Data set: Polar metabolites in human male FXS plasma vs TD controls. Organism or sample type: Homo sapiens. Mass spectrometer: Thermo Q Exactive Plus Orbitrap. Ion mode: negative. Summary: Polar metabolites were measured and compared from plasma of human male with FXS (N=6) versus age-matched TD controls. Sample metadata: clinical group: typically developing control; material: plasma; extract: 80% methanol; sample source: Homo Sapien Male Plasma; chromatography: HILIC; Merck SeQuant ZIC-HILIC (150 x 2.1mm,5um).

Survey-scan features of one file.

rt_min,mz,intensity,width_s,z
6.21,155.035,1.4e5,26,-
6.21,72.992,1.4e5,160,-
6.21,127.075,1.3e5,17,-
6.21,126.030,1.3e5,13,-
6.21,137.046,1.2e5,13,-
6.21,190.061,9.8e4,13,-
6.21,79.029,9.1e4,13,-
6.21,138.055,9.0e4,19,-
6.21,137.071,8.7e4,17,-
6.21,168.049,8.4e4,16,-
6.21,141.030,7.8e4,13,-
6.21,96.044,7.4e4,24,-
6.21,220.083,7.4e4,23,-
6.21,137.060,7.1e4,11,-
6.21,181.051,6.4e4,6,-
6.23,180.033,2.8e5,64,-
6.23,172.965,9.0e4,19,-
6.23,126.055,8.6e4,79,-
6.23,117.055,8.1e4,9,-
6.23,259.130,7.2e4,14,-
6.25,320.048,8.4e4,14,-
6.25,234.932,6.7e4,29,-
6.25,139.039,6.5e4,9,-
6.28,203.093,1.7e5,56,-
6.28,100.984,1.2e5,57,-
6.28,215.093,1.1e5,46,-
6.28,185.046,1.1e5,7,-
6.28,215.056,9.9e4,30,-
6.28,127.039,9.0e4,34,-
6.28,218.068,7.6e4,11,-
6.30,326.188,1.5e5,98,-
6.30,156.951,9.5e4,41,-
6.30,215.032,6.5e4,13,-
6.33,191.019,6.5e5,17,-
6.33,292.061,2.0e5,19,-
6.33,233.078,1.3e5,14,-
6.33,133.991,1.1e5,58,-
6.33,171.040,8.7e4,14,-
6.33,585.129,7.6e4,17,1
6.33,219.088,7.3e4,9,-
6.33,293.034,8.1e4,15,-
6.35,137.939,1.3e5,63,-
6.35,147.029,9.2e4,9,-
6.35,97.003,9.1e4,9,-
6.35,115.050,8.9e4,20,-
6.37,156.943,4.3e5,80,-
6.37,173.056,1.2e5,16,-
6.37,124.006,9.7e4,36,-
6.37,217.072,9.0e4,17,-
6.37,147.055,9.0e4,19,-
6.37,116.066,8.6e4,9,-
6.37,165.066,7.9e4,14,-
6.37,269.055,7.7e4,14,-
6.37,89.036,7.6e4,21,-
6.40,187.097,3.4e5,19,-
6.40,297.153,3.2e5,101,-
6.40,193.071,2.3e5,33,-
6.40,143.045,1.8e5,13,-
6.40,89.013,1.8e5,19,-
6.40,128.071,1.8e5,20,-
6.40,134.972,1.2e5,49,-
6.40,176.082,1.1e5,13,-
6.40,352.858,6.5e4,11,-
6.42,121.087,3.5e5,14,-
6.42,152.995,3.0e5,13,-
6.42,116.074,1.2e5,10,-
6.42,123.901,9.7e4,83,-
6.42,137.023,9.0e4,14,-
6.42,364.889,7.9e4,33,-
6.45,94.991,7.6e4,6,-
6.45,168.049,7.3e4,19,-
6.47,78.966,3.4e5,120,-
6.47,339.200,3.0e5,103,-
6.47,211.073,1.9e5,51,-
6.47,158.035,1.6e5,4,-
6.47,255.133,1.3e5,11,-
6.47,175.072,1.1e5,9,-
6.47,499.183,9.3e4,17,1
6.47,78.973,8.2e4,19,-
6.47,300.040,2.4e5,48,1
6.49,290.037,6.4e5,14,-
6.49,233.924,5.5e5,74,-
6.49,122.975,4.3e5,81,-
6.49,370.869,3.1e5,43,1
6.49,288.909,1.2e5,37,-
6.49,132.065,1.1e5,14,-
6.49,211.028,8.3e4,14,-
6.49,312.019,7.5e4,11,-
6.49,119.975,6.8e4,6,-
6.52,209.066,4.9e5,16,-
6.52,117.055,8.9e4,56,-
6.52,272.883,8.1e4,100,-
6.52,195.905,7.1e4,11,-
6.52,298.156,6.7e4,103,-
6.54,135.030,2.3e5,11,-
6.54,285.071,1.5e5,11,-
6.54,147.030,1.3e5,10,-
6.54,117.045,1.0e5,6,-
6.56,144.066,2.6e5,20,-
6.56,158.046,2.5e5,7,-
